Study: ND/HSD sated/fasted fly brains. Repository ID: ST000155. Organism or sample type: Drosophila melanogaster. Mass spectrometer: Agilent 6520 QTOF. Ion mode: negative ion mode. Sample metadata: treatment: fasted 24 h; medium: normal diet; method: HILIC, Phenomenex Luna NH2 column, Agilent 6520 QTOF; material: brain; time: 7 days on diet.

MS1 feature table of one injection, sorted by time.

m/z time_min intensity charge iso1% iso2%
380.904 11.88 1.2e3 - - -
516.606 11.88 1.2e3 - - -
313.906 11.89 1.1e3 - - -
249.038 11.89 9.1e2 - - -
434.892 11.89 8.0e2 - - -
329.921 11.91 1.8e3 - - -
810.395 11.91 1.3e3 - - -
676.509 11.91 1.1e3 - - -
680.507 11.91 8.6e2 - - -
682.502 11.91 6.5e2 - - -
807.988 11.91 6.4e2 - - -
186.113 11.93 1.9e3 - - -
798.417 11.93 1.6e3 - - -
576.564 11.93 1.6e3 - - -
448.667 11.93 1.5e3 - - -
624.542 11.93 8.6e2 - - -
814.392 11.93 7.1e2 - - -
277.932 11.93 7.0e2 - - -
275.937 11.93 6.4e2 - - -
390.712 11.93 6.4e2 - - -
710.973 11.94 2.0e3 - - -
388.711 11.94 1.6e3 - - -
520.598 11.94 1.1e3 - - -
736.464 11.94 1.0e3 - - -
812.393 11.94 1.0e3 - - -
674.514 11.94 8.2e2 - - -
462.645 11.94 7.6e2 - - -
234.929 11.94 6.6e2 - - -
382.720 11.96 1.5e3 - - -
578.222 11.96 8.8e2 - - -
638.516 11.96 7.9e2 - - -
282.777 11.96 6.8e2 - - -
314.904 11.98 2.0e3 - - -
330.753 11.98 1.9e3 - - -
336.897 11.98 1.1e3 - - -
734.469 11.98 7.4e2 - - -
261.054 11.98 7.0e2 - - -
498.637 11.99 1.6e3 - - -
622.541 11.99 1.6e3 - - -
678.503 11.99 1.4e3 - - -
